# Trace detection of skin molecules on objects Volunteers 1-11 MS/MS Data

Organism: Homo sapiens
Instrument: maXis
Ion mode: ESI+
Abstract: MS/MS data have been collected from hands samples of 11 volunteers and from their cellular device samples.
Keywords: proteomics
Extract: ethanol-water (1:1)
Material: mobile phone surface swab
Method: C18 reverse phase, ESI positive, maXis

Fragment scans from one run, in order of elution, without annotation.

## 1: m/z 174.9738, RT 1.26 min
<mzs>86.1176 96.0644 96.9906 115.0891 116.9787 134.9798 136.0722 137.0953 141.1395 146.9564 151.0690 151.9920 156.9651 157.9562 158.0062 159.0078 160.9977 174.9711</mzs>
<intensities>26 22 21 19 22 21 19 20 22 22 31 17 19 22 26 26 21 100</intensities>

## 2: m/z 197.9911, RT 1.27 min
<mzs>82.8673 106.9923 125.0954 135.9450 146.8190 150.9492 156.9554 158.0012 174.9719 175.0002 175.9724 176.0199 179.1127 180.9514 192.9863</mzs>
<intensities>41 54 35 68 79 21 70 55 100 72 39 94 55 56 56</intensities>

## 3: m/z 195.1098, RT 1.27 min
<mzs>82.9126 96.0839 130.9664 134.9451 135.0506 136.0721 136.1097 137.0788 139.0420 154.0883 166.9853 183.0119 188.8259</mzs>
<intensities>23 26 34 32 28 100 30 30 29 29 28 34 15</intensities>

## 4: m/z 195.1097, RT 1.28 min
<mzs>88.9515 107.9387 129.9736 134.9405 135.0551 136.0716 176.9077 177.2067 195.1114</mzs>
<intensities>11 43 34 30 37 100 33 13 33</intensities>

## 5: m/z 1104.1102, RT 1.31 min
<mzs>79.0646 133.8246 183.0765 183.0990 300.7429 694.9155 698.6902 716.7480 766.7093 785.8933 821.1724 845.4980 884.8012 886.3696 943.9631 943.9855 957.2174 986.4440</mzs>
<intensities>2 18 18 100 9 11 18 11 17 12 12 15 21 14 9 12 5 19</intensities>

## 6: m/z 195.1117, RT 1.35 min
<mzs>125.0199 135.0508 136.0736 160.9323 171.9565 177.1539 182.0662</mzs>
<intensities>41 59 100 31 32 36 42</intensities>

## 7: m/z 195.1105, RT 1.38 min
<mzs>133.9511 135.0521 135.9728 136.0731 137.0757 138.0775 154.0843 159.9622 160.0729 170.9901 172.0815 173.0953 178.0124</mzs>
<intensities>10 15 13 100 17 10 10 7 21 18 18 21 6</intensities>

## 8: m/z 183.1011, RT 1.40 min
<mzs>101.0975 101.9480 109.0594 113.9611 124.0720 137.0953 141.9678 142.0814 142.9612 143.9891 156.1419 159.9701 161.9708 163.9613 172.9690 177.9779 178.9903 183.0991</mzs>
<intensities>22 39 24 7 22 23 19 10 25 17 23 65 25 16 26 18 24 100</intensities>

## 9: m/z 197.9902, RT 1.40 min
<mzs>117.9379 150.9834 152.9547 153.0014 153.1934 156.9616 157.9987 158.0262 159.0454 174.9714 175.9681 175.9935 176.9790 177.0425 179.0009 179.9895 192.9808 196.0542</mzs>
<intensities>28 43 32 26 25 81 21 49 35 100 65 32 39 19 43 37 30 57</intensities>

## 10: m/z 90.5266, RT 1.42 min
<mzs>79.0180 85.5243 87.8128 88.0222 88.4907 90.5266</mzs>
<intensities>29 29 22 100 7 58</intensities>

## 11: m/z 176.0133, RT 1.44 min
<mzs>97.9862 106.9944 127.0090 128.9552 136.0727 136.8183 137.1233 137.8345 140.9576 150.0270 154.0759 156.0498 156.9607 157.9637 158.0012 158.1137 158.9702 165.0608</mzs>
<intensities>34 28 46 41 100 17 37 12 27 28 42 50 60 27 36 19 32 26</intensities>

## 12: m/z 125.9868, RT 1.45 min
<mzs>84.9602 96.0039 114.0205 115.0528 115.1318 116.0041 124.0476</mzs>
<intensities>100 37 13 39 8 35 37</intensities>

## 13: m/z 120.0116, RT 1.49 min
<mzs>78.9957 102.1019 108.0420 120.0118</mzs>
<intensities>14 22 34 100</intensities>

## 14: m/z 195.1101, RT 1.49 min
<mzs>135.0535 135.0768 136.0756 137.0779 154.0833 172.9723 176.9341 176.9684 178.1159 183.9790 184.0438 185.0327</mzs>
<intensities>83 42 100 35 35 31 31 38 48 35 42 34</intensities>

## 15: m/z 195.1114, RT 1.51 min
<mzs>83.0187 130.9664 135.0525 136.0729 136.0901 136.0963 137.1163 140.9765 152.9498 154.0833 158.9677 162.1151 167.0367 167.1422 170.9719 171.9615 176.9751 177.0690</mzs>
<intensities>27 23 55 100 19 24 25 43 16 17 21 32 19 28 26 20 20 28</intensities>

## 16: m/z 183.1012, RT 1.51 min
<mzs>97.9714 113.9635 125.9868 131.9720 133.9834 141.9567 156.1417 159.8667 159.9705 159.9924 160.0704 167.0367 171.0421 172.0294 172.9514 173.0587 179.0089 183.1000</mzs>
<intensities>48 26 24 24 26 83 22 25 30 32 37 22 26 29 20 33 32 100</intensities>

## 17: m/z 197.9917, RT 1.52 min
<mzs>75.0649 106.9923 116.9765 134.9428 146.8720 146.9588 156.9577 156.9754 158.0012 158.9626 164.9509 165.0889 172.0398 174.9719 175.1581 176.9832 192.9777 194.9558</mzs>
<intensities>25 26 28 46 21 28 24 25 22 29 37 28 33 100 11 41 26 33</intensities>

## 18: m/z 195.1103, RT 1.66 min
<mzs>82.0239 135.0537 136.0725 142.0150 150.9761 167.0058 173.9756 176.9792 178.9902 184.0815 185.0786</mzs>
<intensities>29 93 100 24 27 29 25 35 22 42 40</intensities>

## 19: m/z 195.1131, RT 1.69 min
<mzs>96.9965 109.8460 115.1126 125.0598 135.0523 135.1069 136.0732 137.0790 138.0915 151.0934 152.9448 176.9923 184.1194</mzs>
<intensities>31 6 26 62 100 8 94 49 33 54 29 44 44</intensities>

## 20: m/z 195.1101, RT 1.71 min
<mzs>76.9760 101.9474 134.9500 135.0531 136.0724 137.0723 137.0886 162.8480 164.0889 176.9793 181.0640 182.1066</mzs>
<intensities>16 22 25 19 100 23 17 5 29 16 30 32</intensities>

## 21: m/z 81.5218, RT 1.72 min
<mzs>79.0170</mzs>
<intensities>100</intensities>

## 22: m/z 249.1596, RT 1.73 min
<mzs>80.8932 135.0525 136.0717 137.0798 153.0976 204.0772 227.0980</mzs>
<intensities>24 89 100 54 51 36 44</intensities>

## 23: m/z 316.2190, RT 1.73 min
<mzs>95.0826 102.0953 169.0169 173.9706 210.9906 223.1055 237.0688 241.2085 244.8858 245.0104 256.8747 257.0851 292.0634 294.0654 303.9352 304.9728 314.0208 314.1865</mzs>
<intensities>42 100 39 23 30 49 39 35 33 51 37 55 48 63 41 27 35 43</intensities>

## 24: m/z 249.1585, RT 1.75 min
<mzs>117.1014 135.0529 136.0740 137.0791 153.0901 181.0398 191.0188 213.1017 213.1830 226.9659 249.1618</mzs>
<intensities>28 22 100 23 17 21 27 20 11 21 19</intensities>

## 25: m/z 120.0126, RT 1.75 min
<mzs>78.9886 97.0279 115.0039 120.0108</mzs>
<intensities>45 46 13 100</intensities>

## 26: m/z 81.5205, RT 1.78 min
<mzs>79.0172</mzs>
<intensities>100</intensities>

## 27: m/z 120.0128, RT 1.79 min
<mzs>78.9856 97.0240 102.9699 106.0359 108.0214 110.0170 118.0049 120.0116</mzs>
<intensities>53 60 22 40 34 30 49 100</intensities>

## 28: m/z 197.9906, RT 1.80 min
<mzs>106.9883 115.0231 128.0310 135.9405 139.1125 141.0852 156.9682 158.0032 158.9631 167.0574 170.1201 174.9732 176.0148 176.9727 177.0136 186.1301 192.9837 197.9918</mzs>
<intensities>22 27 31 24 29 27 29 26 32 34 27 100 27 36 23 29 33 23</intensities>

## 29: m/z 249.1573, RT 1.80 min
<mzs>135.0520 136.0518 136.0744 154.0785 177.1274 178.9532 184.1222 212.9276 221.9719 228.1270 229.9752 233.0285 239.9590 244.9479 247.1692</mzs>
<intensities>18 21 100 40 21 43 40 32 28 54 40 18 36 24 43</intensities>

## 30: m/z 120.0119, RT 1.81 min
<mzs>88.0218 96.9966 99.0345 104.0039 117.0046 120.0101</mzs>
<intensities>21 23 16 15 5 100</intensities>

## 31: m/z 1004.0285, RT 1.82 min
<mzs>183.0174 369.1154 459.8828 535.2061 676.7853 789.2148 811.8640 850.5374 871.0535 922.0182 943.9938 944.1501 944.9604 945.0027 945.9783 946.1006 946.2658 961.9866</mzs>
<intensities>14 15 10 11 11 20 12 21 19 13 100 9 15 22 16 5 8 16</intensities>

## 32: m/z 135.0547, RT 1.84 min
<mzs>78.0652 106.9678 108.0422 124.0190 127.0899 133.0597 135.0538</mzs>
<intensities>15 30 13 21 20 19 100</intensities>

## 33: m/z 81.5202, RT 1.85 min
<mzs>78.8968 79.0161 79.8199</mzs>
<intensities>26 100 10</intensities>

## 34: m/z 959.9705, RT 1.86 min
<mzs>344.8515 557.9237 620.9734 675.5393 675.5755 714.9141 717.7877 738.6976 739.3680 767.7184 780.2565 849.7434 946.0095 959.9745</mzs>
<intensities>28 25 26 11 12 14 30 24 31 17 31 17 24 100</intensities>

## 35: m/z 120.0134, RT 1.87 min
<mzs>101.9514 102.0096 104.0100 120.0152</mzs>
<intensities>42 39 29 100</intensities>

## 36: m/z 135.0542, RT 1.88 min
<mzs>78.9480 102.0115 109.9795 113.0182 115.9699 116.8841 116.9293 116.9508 125.0020 135.0528</mzs>
<intensities>9 15 8 14 15 10 6 12 10 100</intensities>

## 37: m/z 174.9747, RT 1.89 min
<mzs>88.0124 133.9788 151.0153 152.8588 156.9654 158.0038 158.9702 169.9255 174.9732</mzs>
<intensities>37 35 26 19 63 28 28 22 100</intensities>

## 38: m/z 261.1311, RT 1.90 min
<mzs>115.0358 149.0615 178.9079 183.9846 199.0313 200.9439 203.0555 220.1326 241.0786 244.1206 244.9416 252.9686 259.1042</mzs>
<intensities>11 98 60 90 74 60 100 53 28 96 36 85 41</intensities>

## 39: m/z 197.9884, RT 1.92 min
<mzs>84.9606 84.9900 128.9530 138.9576 154.1352 156.9629 158.9694 158.9737 167.0522 174.9722 175.0569 175.9672 176.9685 180.9514 187.0564 192.9831 193.0168</mzs>
<intensities>35 52 39 38 62 42 28 47 44 100 32 32 20 34 44 46 38</intensities>

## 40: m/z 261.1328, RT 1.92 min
<mzs>87.0448 133.1031 139.0350 180.9487 196.9190 197.9217 204.1366 206.0364 215.0834 216.9777 225.0463 229.1102 229.7398 241.8820 243.0868 244.9416 248.9232 261.1308</mzs>
<intensities>32 26 31 27 31 27 21 37 24 28 36 28 27 34 23 23 34 100</intensities>

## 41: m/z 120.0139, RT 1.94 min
<mzs>78.9833 84.9552 97.0047 112.8703 120.0130</mzs>
<intensities>30 18 30 11 100</intensities>

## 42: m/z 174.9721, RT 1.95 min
<mzs>82.0798 96.9926 104.0140 106.9921 130.0961 135.0538 136.0755 138.9460 144.9789 150.0100 151.0007 155.0651 156.9635 158.0089 174.9695</mzs>
<intensities>45 26 7 32 30 27 29 24 43 30 22 46 35 29 100</intensities>

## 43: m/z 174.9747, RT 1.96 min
<mzs>106.9862 114.0758 129.0118 134.9914 156.9630 158.9652 174.9746</mzs>
<intensities>13 32 7 28 28 23 100</intensities>

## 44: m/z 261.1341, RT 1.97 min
<mzs>81.0685 84.9607 172.9751 175.1819 188.9764 198.9528 216.9367 219.9379 225.1090 236.9339 243.1334 244.0864 250.0479 253.7949 253.8805 255.9509 257.8125 261.1308</mzs>
<intensities>12 18 22 17 11 13 8 9 12 18 24 13 20 4 4 8 18 100</intensities>

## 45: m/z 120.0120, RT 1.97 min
<mzs>78.9851 101.0276 120.0106</mzs>
<intensities>43 14 100</intensities>

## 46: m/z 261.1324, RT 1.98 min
<mzs>113.0627 116.1327 125.9868 152.1122 197.0079 197.9134 246.8128 256.9573</mzs>
<intensities>100 38 82 84 66 28 80 30</intensities>

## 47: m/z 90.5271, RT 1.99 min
<mzs>76.5125 78.8879 79.0166 88.0240 88.5231</mzs>
<intensities>26 17 74 100 55</intensities>

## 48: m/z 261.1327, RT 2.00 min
<mzs>141.0968 144.9787 149.0686 155.0748 162.0112 163.1009 168.0097 175.0738 211.9157 218.9330 220.7880 221.9805 235.0393 244.9476 261.1306</mzs>
<intensities>9 10 13 11 10 10 10 16 11 16 2 6 10 9 100</intensities>

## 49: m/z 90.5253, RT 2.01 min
<mzs>79.0151 88.0011 88.0208 88.1393 88.5288 90.5247</mzs>
<intensities>25 44 100 15 44 41</intensities>

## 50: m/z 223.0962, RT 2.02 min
<mzs>141.9557 142.9717 151.1105 160.9901 163.0432 165.0541 165.0939 172.9696 177.1113 180.8683 184.0033 199.1462 204.0455 207.1082 209.7671 210.0812 216.9673 223.0945</mzs>
<intensities>80 62 95 55 80 72 85 95 65 28 32 73 52 82 100 85 83 70</intensities>

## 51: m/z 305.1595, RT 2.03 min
<mzs>137.0696 192.0838 199.8176 202.0334 228.9024 242.0396 257.0431 261.9095 262.9115 263.8895 263.9121 273.0266 277.9982 287.1248 293.0732 300.1600 303.1895 305.1577</mzs>
<intensities>23 22 27 23 22 20 21 27 16 25 17 29 20 21 24 21 29 100</intensities>

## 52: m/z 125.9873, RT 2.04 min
<mzs>84.9592 101.0275 102.9686 106.0316 115.0506 117.0389</mzs>
<intensities>100 62 23 28 37 37</intensities>

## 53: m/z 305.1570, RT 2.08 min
<mzs>169.0479 184.0413 188.9683 254.1691 261.0031 263.9029 263.9287 268.0807 275.0321 275.9366 277.9390 279.1605 281.9755 288.2723 303.1104 305.1555</mzs>
<intensities>10 23 19 13 5 8 4 26 17 28 17 27 24 13 7 100</intensities>

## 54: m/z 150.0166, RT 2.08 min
<mzs>122.0182 127.0181 128.0220 132.0057 147.0385 150.0135</mzs>
<intensities>43 47 85 100 46 83</intensities>

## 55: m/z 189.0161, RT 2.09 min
<mzs>109.0492 142.9934 143.9964 144.0394 150.0613 162.0089 164.9792 166.0488 166.8262 167.9842 169.9827 171.1177 177.0242 186.0434</mzs>
<intensities>67 79 40 58 84 67 60 100 42 39 60 72 85 55</intensities>

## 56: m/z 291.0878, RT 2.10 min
<mzs>123.0529 124.0455 124.9909 139.0399 139.0632 140.0406 161.0582 166.1333 170.0137 179.0838 180.9542 247.0254 254.1214 254.7750 268.9312 273.1321 289.1305 291.0888</mzs>
<intensities>28 23 26 100 35 23 45 28 28 27 22 30 35 27 26 24 40 58</intensities>

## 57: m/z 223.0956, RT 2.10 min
<mzs>108.0669 110.9725 111.1255 126.0226 159.9699 163.1196 173.0902 174.9845 180.1231 180.9435 189.1405 191.0903 195.1226 197.1224 199.9922 202.1129 207.1428 223.0925</mzs>
<intensities>39 38 38 36 43 43 36 33 41 35 41 37 33 32 35 43 42 100</intensities>

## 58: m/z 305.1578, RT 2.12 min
<mzs>127.0359 128.0016 137.0558 139.0701 150.0903 173.0560 243.0836 243.2014 245.1656 252.1277 254.0324 259.9178 262.0576 275.0877 286.1618 287.9241 295.0308 305.1563</mzs>
<intensities>13 12 12 13 12 10 14 9 10 13 10 15 8 16 16 11 10 100</intensities>

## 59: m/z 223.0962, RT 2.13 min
<mzs>152.9497 158.9776 170.0421 177.0134 182.0418 182.9150 182.9526 182.9903 191.1285 198.9526 201.1411 202.1183 210.0063 210.1533 212.9186 216.9687 221.0688 223.0944</mzs>
<intensities>37 25 28 21 35 29 33 33 31 25 36 10 26 29 29 33 29 100</intensities>

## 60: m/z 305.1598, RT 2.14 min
<mzs>123.0042 137.0618 162.0391 179.9494 222.1584 234.9327 244.1483 245.9017 251.0961 253.0697 266.9418 276.8719 281.9417 287.1148 289.0659 303.1526 303.1897 305.1573</mzs>
<intensities>7 9 13 8 8 12 10 7 8 7 10 7 8 5 9 7 7 100</intensities>
